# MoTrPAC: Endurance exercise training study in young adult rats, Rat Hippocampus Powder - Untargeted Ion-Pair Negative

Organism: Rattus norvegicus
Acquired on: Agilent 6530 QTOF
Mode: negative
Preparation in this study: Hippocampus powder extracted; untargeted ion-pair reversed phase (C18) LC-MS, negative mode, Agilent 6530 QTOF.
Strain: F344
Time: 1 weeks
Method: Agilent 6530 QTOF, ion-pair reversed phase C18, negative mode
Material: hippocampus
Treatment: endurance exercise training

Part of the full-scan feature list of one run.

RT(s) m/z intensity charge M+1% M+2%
861 494.277 2.1e3 - - -
861 1188.035 2.0e3 - - -
861 1082.016 1.9e3 - - -
861 1131.010 1.9e3 - - -
861 1077.009 1.9e3 1 94 79
861 1086.013 1.9e3 - - -
861 958.000 1.8e3 - - -
861 1115.006 1.8e3 - - -
861 1034.006 1.8e3 - - -
861 1063.005 1.8e3 1 91 -
861 1060.016 1.7e3 - - -
861 1099.009 1.6e3 - - -
861 1026.021 1.6e3 - - -
861 389.987 1.5e3 - - -
861 1000.015 1.4e3 - - -
861 1057.006 1.3e3 - - -
861 926.020 1.2e3 - - -
861 908.004 1.0e3 - - -
861 948.994 1.0e3 - - -
861 941.000 1.0e3 - - -
862 1100.021 2.2e3 - - -
862 520.062 2.2e3 - - -
862 496.296 2.1e3 - - -
862 472.247 2.1e3 - - -
862 1041.007 2.0e3 - - -
862 1112.018 1.9e3 - - -
862 1106.020 1.9e3 - - -
862 1120.021 1.9e3 - - -
862 1096.022 1.9e3 - - -
862 1187.016 1.9e3 - - -
862 1097.009 1.8e3 - - -
862 1192.024 1.8e3 - - -
862 132.920 1.6e3 - - -
862 1159.016 1.5e3 - - -
862 435.088 1.4e3 - - -
862 999.000 1.2e3 - - -
863 350.112 2.2e3 - - -
863 1054.015 2.1e3 1 84 -
863 1190.024 1.9e3 - - -
863 1072.020 1.9e3 - - -
863 1171.012 1.9e3 - - -
863 1030.021 1.8e3 - - -
863 1177.010 1.7e3 - - -
863 1032.998 1.7e3 - - -
863 605.037 1.6e3 - - -
863 976.002 1.5e3 - - -
863 1082.998 1.4e3 - - -
863 986.007 1.4e3 - - -
863 916.015 1.4e3 - - -
863 574.289 1.2e3 - - -
863 1023.001 1.2e3 - - -
863 936.013 1.0e3 - - -
863 913.992 1.0e3 - - -
863 932.000 1.0e3 - - -
864 1170.029 2.2e3 - - -
864 994.010 1.9e3 - - -
864 327.188 1.9e3 - - -
864 1130.039 1.9e3 - - -
864 955.986 1.8e3 - - -
864 1066.010 1.7e3 1 83 -
864 1016.015 1.7e3 - - -
864 485.265 1.5e3 - - -
864 1105.012 1.5e3 - - -
864 948.011 1.3e3 - - -
864 1071.007 1.3e3 - - -
864 959.008 1.2e3 - - -
864 1016.992 1.2e3 - - -
865 379.147 3.1e3 1 23 -
865 130.941 2.8e3 - - -
865 1158.031 2.0e3 - - -
865 1113.021 1.8e3 1 110 94
865 1058.017 1.8e3 - - -
865 1140.027 1.7e3 - - -
865 1048.021 1.7e3 - - -
865 1035.014 1.4e3 - - -
865 1069.037 1.2e3 - - -
865 960.014 1.2e3 - - -
865 440.149 1.2e3 - - -
865 934.017 1.2e3 - - -
865 950.011 1.1e3 - - -
865 917.000 1.1e3 1 79 -
866 484.269 2.9e3 - - -
866 1146.898 2.3e3 - - -
866 1168.027 2.1e3 - - -
866 494.314 2.0e3 - - -
866 1118.027 2.0e3 - - -
866 1098.020 2.0e3 - - -
866 1164.027 1.8e3 - - -
866 231.940 1.7e3 - - -
866 1191.026 1.5e3 - - -
866 461.148 1.5e3 - - -
866 974.012 1.4e3 - - -
866 464.122 1.4e3 - - -
866 944.014 1.4e3 - - -
866 930.004 1.3e3 - - -
866 1019.008 1.1e3 - - -
867 891.976 4.2e3 1 28 -
867 976.959 3.5e3 - - -
867 787.230 3.1e3 - - -
867 475.305 2.7e3 - - -
867 801.966 2.7e3 1 36 -
867 1150.030 2.3e3 - - -
867 723.028 2.1e3 - - -
867 1024.010 1.9e3 - - -
867 1094.021 1.9e3 - - -
867 1084.024 1.9e3 - - -
867 1042.159 1.9e3 - - -
867 648.323 1.8e3 - - -
867 1111.018 1.8e3 - - -
867 471.993 1.7e3 - - -
867 1032.015 1.7e3 - - -
867 857.995 1.6e3 - - -
867 498.286 1.5e3 - - -
867 1179.021 1.4e3 - - -
867 1026.006 1.4e3 - - -
867 1031.008 1.3e3 - - -
867 1018.018 1.3e3 - - -
867 390.304 1.3e3 - - -
867 412.307 1.2e3 - - -
867 1015.016 1.2e3 - - -
867 928.006 1.1e3 - - -
867 1128.129 1.1e3 - - -
867 989.018 1.1e3 - - -
868 503.368 4.0e3 1 32 -
868 354.217 2.8e3 - - -
868 1010.017 2.1e3 1 52 75
868 1042.021 1.9e3 - - -
868 1139.025 1.7e3 - - -
868 1002.014 1.7e3 - - -
868 1161.032 1.6e3 - - -
868 1086.027 1.6e3 - - -
868 542.298 1.6e3 - - -
868 1008.005 1.5e3 - - -
868 966.010 1.4e3 - - -
868 940.006 1.4e3 - - -
868 512.293 1.3e3 - - -
868 1007.012 1.2e3 - - -
868 1083.018 1.1e3 - - -
868 618.286 1.1e3 - - -
868 936.002 1.1e3 - - -
868 938.007 1.0e3 - - -
869 1116.031 2.1e3 - - -
869 1070.022 2.1e3 - - -
869 1082.035 2.0e3 - - -
869 1172.042 1.8e3 - - -
869 1023.017 1.3e3 - - -
869 1171.026 1.3e3 - - -
869 1093.028 1.3e3 - - -
869 919.014 1.2e3 - - -
870 872.001 2.3e3 - - -
870 1134.025 2.0e3 - - -
870 1052.013 1.6e3 - - -
870 1004.006 1.5e3 - - -
870 1096.009 1.5e3 - - -
870 968.011 1.2e3 - - -
870 1035.002 1.1e3 - - -
870 997.009 1.0e3 - - -
871 741.792 4.2e3 - - -
871 911.745 4.2e3 - - -
871 571.843 2.5e3 - - -
871 1062.003 1.8e3 - - -
871 1138.018 1.6e3 - - -
871 1054.011 1.6e3 - - -
871 1136.018 1.5e3 - - -
871 279.156 1.5e3 - - -
871 1197.021 1.4e3 - - -
871 1077.000 1.4e3 - - -
871 112.983 1.3e3 - - -
871 1060.026 1.3e3 - - -
871 1047.015 1.3e3 - - -
871 964.006 1.2e3 - - -
871 948.007 1.2e3 - - -
871 543.354 1.1e3 - - -
871 995.004 1.1e3 - - -
871 952.001 1.0e3 - - -
872 996.723 3.9e3 - - -
872 1166.671 3.6e3 - - -
872 826.772 3.6e3 - - -
872 1081.699 3.2e3 - - -
872 496.305 2.6e3 - - -
872 1038.008 2.2e3 - - -
872 388.240 2.1e3 - - -
872 1123.003 1.7e3 - - -
872 205.156 1.6e3 - - -
872 1136.034 1.6e3 - - -
872 1170.039 1.5e3 - - -
872 868.048 1.4e3 - - -
872 988.023 1.4e3 - - -
872 316.915 1.3e3 - - -
872 1050.030 1.2e3 - - -
872 1195.007 1.2e3 - - -
872 1014.027 1.2e3 - - -
872 1027.020 1.1e3 - - -
873 886.027 2.5e3 - - -
873 1176.038 2.1e3 - - -
873 1098.025 1.6e3 - - -
873 1044.020 1.6e3 - - -
873 1148.030 1.6e3 - - -
873 1152.019 1.5e3 - - -
873 962.009 1.4e3 - - -
873 1182.025 1.4e3 - - -
873 1108.027 1.3e3 - - -
873 574.306 1.3e3 - - -
873 958.022 1.3e3 - - -
873 1181.023 1.1e3 - - -
874 685.259 1.7e3 - - -
874 1028.009 1.3e3 - - -
874 1125.002 1.3e3 - - -
875 389.302 4.3e3 - - -
875 309.170 3.3e3 - - -
875 1172.019 1.9e3 - - -
875 1166.036 1.4e3 - - -
875 540.279 1.4e3 - - -
875 1066.028 1.4e3 - - -
875 1119.021 1.1e3 - - -
875 1195.032 1.1e3 - - -
875 571.323 1.1e3 - - -
876 990.979 3.8e3 - - -
876 1075.956 3.0e3 - - -
876 1070.194 2.7e3 1 47 -
876 1160.932 2.5e3 - - -
876 489.357 2.0e3 - - -
876 1155.176 1.8e3 - - -
876 586.316 1.8e3 - - -
876 512.304 1.7e3 - - -
876 497.301 1.7e3 - - -
876 984.995 1.7e3 - - -
876 1062.015 1.6e3 - - -
876 498.294 1.5e3 - - -
876 822.597 1.5e3 - - -
876 1096.028 1.4e3 - - -
876 374.159 1.4e3 - - -
876 960.023 1.4e3 - - -
876 143.990 1.4e3 - - -
876 1150.028 1.3e3 - - -
876 571.280 1.3e3 - - -
876 551.314 1.3e3 - - -
876 924.007 1.1e3 - - -
876 1091.026 1.0e3 - - -
877 900.245 4.3e3 1 38 -
877 572.300 4.1e3 1 48 -
877 279.160 3.9e3 - - -
877 745.463 3.6e3 1 36 -
877 518.261 2.5e3 - - -
877 475.169 2.2e3 - - -
877 767.437 2.1e3 - - -
877 816.272 2.0e3 - - -
877 493.326 1.6e3 - - -
877 505.343 1.5e3 - - -
877 1178.018 1.4e3 - - -
877 1052.030 1.3e3 - - -
877 1050.012 1.2e3 - - -
877 515.288 1.2e3 - - -
877 1145.035 1.1e3 - - -
877 1155.026 1.1e3 - - -
878 728.253 3.1e3 - - -
878 900.036 2.6e3 - - -
878 1068.011 1.2e3 - - -
878 754.512 1.0e3 - - -
879 955.450 2.9e3 - - -
879 1128.033 1.7e3 - - -
879 737.055 1.4e3 - - -
879 1028.024 1.1e3 - - -
880 1123.394 4.5e3 1 57 -
880 786.262 4.1e3 - - -
880 706.270 3.1e3 - - -
880 824.553 2.2e3 - - -
880 868.271 2.1e3 - - -
880 871.242 1.5e3 - - -
880 998.029 1.2e3 - - -
880 1172.033 1.1e3 - - -
880 1135.012 1.0e3 - - -
881 389.309 4.6e3 - - -
881 577.377 4.5e3 - - -
881 983.998 4.0e3 - - -
881 1188.561 3.7e3 1 87 -
881 730.305 3.6e3 1 50 -
881 297.153 3.3e3 - - -
881 475.175 3.0e3 - - -
881 478.149 2.1e3 - - -
881 484.276 1.8e3 - - -
881 960.199 1.6e3 - - -
881 468.282 1.6e3 - - -
881 1152.029 1.4e3 - - -
881 784.300 1.4e3 - - -
881 363.184 1.4e3 - - -
881 557.178 1.3e3 - - -
881 554.453 1.3e3 - - -
881 1008.026 1.1e3 - - -
881 1157.035 1.1e3 - - -
881 940.017 1.1e3 - - -
882 736.056 4.5e3 - - -
882 734.412 4.3e3 1 56 -
882 570.326 2.9e3 - - -
882 906.013 2.9e3 - - -
882 470.261 2.6e3 - - -
882 924.408 2.4e3 1 82 -
882 672.250 2.2e3 - - -
882 1009.386 2.2e3 - - -
882 586.327 2.1e3 1 46 -
882 314.167 1.7e3 - - -
882 824.611 1.4e3 - - -
882 1120.036 1.4e3 - - -
882 1168.043 1.3e3 - - -
882 1185.072 1.2e3 - - -
882 1032.025 1.2e3 - - -
882 867.450 1.2e3 - - -
882 846.188 1.2e3 - - -
882 584.343 1.0e3 - - -
883 640.251 4.8e3 1 29 -
883 990.992 2.6e3 - - -
883 397.225 2.5e3 - - -
883 482.127 2.0e3 - - -
883 667.625 2.0e3 1 48 -
883 637.277 2.0e3 - - -
883 1040.034 1.8e3 - - -
883 1100.104 1.8e3 - - -
883 529.293 1.7e3 - - -
883 1160.948 1.5e3 - - -
883 647.329 1.5e3 - - -
883 725.228 1.5e3 - - -
883 1024.032 1.1e3 - - -
883 1006.013 1.0e3 - - -
883 882.611 1.0e3 - - -
883 580.341 1.0e3 - - -
884 616.249 3.6e3 1 53 -
884 494.297 3.2e3 - - -
884 727.643 1.6e3 - - -
884 528.472 1.5e3 - - -
884 727.590 1.3e3 1 72 -
884 810.211 1.1e3 - - -
884 876.221 1.1e3 - - -
884 553.330 1.1e3 - - -
885 730.619 3.1e3 - - -
885 472.002 1.8e3 - - -
885 701.225 1.4e3 - - -
885 1130.153 1.4e3 - - -
885 634.319 1.0e3 - - -
886 845.180 3.6e3 - - -
886 130.944 2.9e3 - - -
886 810.597 2.8e3 - - -
886 911.761 2.2e3 - - -
886 1015.135 2.2e3 - - -
886 632.280 2.0e3 - - -
886 930.161 2.0e3 - - -
886 554.304 2.0e3 - - -
886 558.295 1.6e3 - - -
889 646.291 1.2e3 - - -
889 666.059 1.1e3 - - -
890 799.232 2.7e3 - - -
891 691.261 4.1e3 - - -
895 570.286 4.5e3 - - -
898 969.156 1.4e3 - - -
899 1054.130 1.2e3 - - -
901 629.245 2.2e3 - - -
901 130.945 1.8e3 - - -
901 316.921 1.6e3 - - -
901 576.377 1.2e3 - - -
901 471.264 1.1e3 - - -
902 578.346 4.2e3 1 31 -
902 607.264 3.6e3 1 24 -
902 544.281 2.4e3 - - -
902 297.153 2.1e3 - - -
902 714.221 1.8e3 - - -
902 882.533 1.3e3 1 63 -
902 457.236 1.3e3 - - -
902 955.974 1.3e3 - - -
902 1038.017 1.2e3 - - -
902 982.019 1.1e3 - - -
902 1033.990 1.1e3 - - -
902 660.348 1.0e3 - - -
903 496.313 4.8e3 - - -
903 764.225 3.6e3 1 31 -
903 594.133 3.5e3 1 20 -
903 362.237 2.5e3 - - -
903 730.621 2.4e3 - - -
903 934.176 2.2e3 - - -
903 764.088 1.9e3 1 47 -
903 349.205 1.9e3 - - -
903 727.642 1.8e3 1 51 -
903 575.374 1.7e3 - - -
903 231.943 1.6e3 - - -
903 491.323 1.4e3 - - -
903 849.498 1.2e3 - - -
903 1189.113 1.2e3 - - -
903 1188.980 1.1e3 - - -
904 337.205 4.2e3 - - -
904 581.320 4.2e3 - - -
904 849.201 3.0e3 1 32 -
904 607.329 2.8e3 - - -
904 996.742 2.6e3 - - -
904 656.831 2.5e3 - - -
904 849.065 2.4e3 - - -
904 494.333 2.2e3 - - -
904 657.278 2.0e3 - - -
904 1019.158 1.9e3 - - -
904 727.377 1.6e3 - - -
904 1104.132 1.5e3 - - -
904 401.899 1.5e3 - - -
904 396.146 1.4e3 - - -
